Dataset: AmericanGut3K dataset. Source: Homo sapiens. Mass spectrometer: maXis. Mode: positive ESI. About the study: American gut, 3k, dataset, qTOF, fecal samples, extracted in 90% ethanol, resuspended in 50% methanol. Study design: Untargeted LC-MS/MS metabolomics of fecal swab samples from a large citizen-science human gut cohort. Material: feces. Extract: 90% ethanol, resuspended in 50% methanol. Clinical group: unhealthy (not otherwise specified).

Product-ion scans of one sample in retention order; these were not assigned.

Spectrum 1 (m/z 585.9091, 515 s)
Product m/z:
227.201,89.059,117.091,583.417,228.206,255.237,199.171,565.527,582.407,315.246,87.044
I(rel):
100,6,6,6,5,5,5,4,4,4,4

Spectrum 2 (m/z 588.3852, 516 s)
Product m/z:
227.201,588.386,228.206,585.908,255.228,586.055,586.409,117.095,585.770,585.433,121.163,291.218,585.483,309.283
I(rel):
100,86,26,15,14,12,11,10,9,8,8,7,6,6

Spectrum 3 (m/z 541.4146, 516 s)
Product m/z:
541.409,87.043,282.276,539.396,356.070,129.134,145.085,377.169,194.806,209.116,511.366,481.424,131.069,538.543
I(rel):
100,9,9,9,8,7,7,7,7,6,6,6,5,5

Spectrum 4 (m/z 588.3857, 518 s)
Product m/z:
588.387,227.201,585.915,586.400,87.046,310.311,345.350,115.111,585.558,209.026,482.398,213.944,585.432,268.198
I(rel):
100,65,20,9,6,6,6,6,5,5,4,4,4,4

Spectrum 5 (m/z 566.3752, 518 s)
Product m/z:
566.373,227.201,310.310,199.169,282.281,228.201,87.045,99.080,96.093,563.328,563.903,139.107,199.130,311.299
I(rel):
100,78,18,13,11,9,8,7,6,5,5,5,5,5

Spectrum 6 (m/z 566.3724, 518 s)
Product m/z:
566.371,227.201,228.206,310.310,255.236,229.208,327.338,177.113,103.076,564.404,283.276,199.171,282.289,299.305
I(rel):
100,87,25,11,11,10,9,9,7,7,7,6,5,5

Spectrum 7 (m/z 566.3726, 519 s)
Product m/z:
566.371,227.201,282.279,310.310,228.202,255.228,283.277,281.294,563.900,564.477,183.175,177.167,563.399,364.015
I(rel):
100,36,12,9,7,5,5,4,4,4,3,3,3,3

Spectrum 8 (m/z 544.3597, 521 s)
Product m/z:
544.360,227.202,311.287,201.168,139.063,107.048,541.562,199.173,307.259,248.155,495.007,89.058,215.167,253.132
I(rel):
100,25,10,6,5,5,5,5,5,4,4,4,4,4

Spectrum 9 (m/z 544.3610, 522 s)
Product m/z:
544.358,227.200,133.088,87.045,99.079,175.133,117.092,244.168,81.031,176.138,282.239,311.291,232.971,89.059
I(rel):
100,34,18,18,16,14,12,11,9,9,9,8,8,8

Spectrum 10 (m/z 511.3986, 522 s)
Product m/z:
511.400,227.200,509.552,508.524,149.131,117.087,509.399,167.139,203.105,256.265,369.059,111.124,234.165,508.402
I(rel):
100,16,10,9,6,5,5,5,5,4,4,4,4,4

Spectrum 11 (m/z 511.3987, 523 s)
Product m/z:
511.402,227.198,509.551,508.546,508.508,284.268,509.381,142.027,133.085,392.331,177.093,167.978,508.463,449.351
I(rel):
100,19,15,14,12,10,10,8,7,7,7,6,6,6

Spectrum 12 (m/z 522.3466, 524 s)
Product m/z:
522.344,227.200,301.705,283.264,117.089,95.090,199.169,456.251,87.044,228.204,261.255,317.820,217.141,520.632
I(rel):
100,48,15,15,15,13,12,11,10,9,9,9,9,9

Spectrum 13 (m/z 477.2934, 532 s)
Product m/z:
98.983,267.174,435.362,421.235,436.375,309.101,116.993,365.166,268.174,286.280,85.100,153.000,251.037,253.041
I(rel):
100,20,14,11,8,8,7,6,6,5,5,5,5,5

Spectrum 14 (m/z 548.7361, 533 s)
Product m/z:
117.090,175.132,146.112,233.170,115.073,108.086,546.492,118.089,472.292,136.909,293.236,121.008,88.048,123.118
I(rel):
100,68,22,21,16,15,11,9,8,7,7,7,7,7

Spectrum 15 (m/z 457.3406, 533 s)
Product m/z:
457.345,437.373,135.119,116.078,225.095,343.043,81.069,164.080,452.784,203.108,289.152,414.332,204.112,161.132
I(rel):
100,12,8,8,8,7,7,7,7,6,6,6,6,5

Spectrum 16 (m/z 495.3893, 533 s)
Product m/z:
98.983,267.172,435.352,155.010,436.355,457.353,303.093,103.037,164.108,437.376,451.331,492.509,133.083,112.123
I(rel):
100,19,18,13,11,10,9,8,8,8,8,8,8,7

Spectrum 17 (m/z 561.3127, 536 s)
Product m/z:
310.310,282.279,559.472,559.386,309.327,299.305,327.337,124.087,283.288,311.313,186.125,299.276,319.268,558.447
I(rel):
100,96,48,21,13,12,11,11,10,9,6,5,5,4

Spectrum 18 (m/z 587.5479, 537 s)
Product m/z:
587.548,586.048,558.015,108.088,199.120,467.403,233.177,585.470,265.962,585.413,289.941,350.365,397.288,321.191
I(rel):
100,26,19,13,13,12,11,11,11,10,10,9,9,9

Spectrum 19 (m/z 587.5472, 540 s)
Product m/z:
587.552,558.030,255.230,87.044,227.201,549.559,566.560,284.293,567.549,283.168,154.996,117.084,173.158,233.178
I(rel):
100,14,13,11,11,10,8,8,8,8,7,7,7,6

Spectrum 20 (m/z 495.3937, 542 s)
Product m/z:
98.985,267.172,435.357,493.334,267.067,436.353,133.087,173.029,452.208,136.121,251.000,137.135,175.146,177.112
I(rel):
100,29,25,13,12,11,11,9,9,9,9,9,8,8

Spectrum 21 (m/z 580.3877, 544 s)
Product m/z:
580.388,227.200,302.206,117.091,282.273,283.285,561.495,255.229,183.174,296.256,229.150,233.173,215.142,324.296
I(rel):
100,23,21,19,18,17,15,14,13,13,12,11,11,10

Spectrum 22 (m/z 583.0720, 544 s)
Product m/z:
580.387,580.899,581.395,227.202,233.175,581.271,117.094,324.293,282.278,255.231,581.444,291.218,299.304,580.544
I(rel):
100,57,40,21,21,20,19,18,15,15,14,13,12,12

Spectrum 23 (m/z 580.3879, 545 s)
Product m/z:
580.388,255.231,227.199,325.294,577.897,133.091,448.286,282.067,409.166,255.158,117.089,233.174,269.217,296.259
I(rel):
100,22,22,13,13,13,11,11,11,11,10,10,10,10

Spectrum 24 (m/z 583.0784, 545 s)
Product m/z:
580.895,580.387,282.283,186.122,581.388,175.133,255.238,117.095,296.259,281.307,580.254,228.211,581.054,429.285
I(rel):
100,90,37,36,33,27,24,23,21,15,14,13,13,13

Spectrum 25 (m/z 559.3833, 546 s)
Product m/z:
559.377,124.087,227.198,98.985,310.311,557.440,391.209,553.983,447.258,83.086,169.105,557.536,282.276,255.227
I(rel):
100,56,26,15,15,12,11,10,10,9,9,9,9,9

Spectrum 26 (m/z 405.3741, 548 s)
Product m/z:
405.373,403.351,138.075,137.063,166.083,123.042,195.129,403.389,138.059,140.070,223.210,98.987,124.052,127.135
I(rel):
100,19,9,8,7,6,6,5,5,5,5,5,4,4

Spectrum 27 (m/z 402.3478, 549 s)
Product m/z:
402.348,177.090,137.062,138.062,338.227,383.310,131.090,400.378,85.099,124.050,136.052,95.088,104.018,150.068
I(rel):
100,46,21,9,9,7,7,7,6,6,6,6,6,6

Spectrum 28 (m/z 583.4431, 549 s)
Product m/z:
457.338,580.397,149.134,581.337,175.135,200.121,580.549,117.089,197.113,581.446,252.152,115.078,300.307,131.107
I(rel):
100,96,81,74,73,62,62,56,56,56,55,53,53,52

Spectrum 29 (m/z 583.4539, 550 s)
Product m/z:
581.437,583.450,581.559,581.523,446.279,563.379,124.087,175.132,229.215,468.319,581.047,244.165,282.290,296.289
I(rel):
100,46,9,8,8,7,6,6,6,6,6,6,6,5

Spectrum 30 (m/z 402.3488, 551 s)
Product m/z:
402.347,137.060,177.091,178.095,138.067,136.051,150.070,124.051,315.135,176.080,400.304,139.066,149.092,189.167
I(rel):
100,45,36,18,13,10,9,5,4,4,4,4,3,3
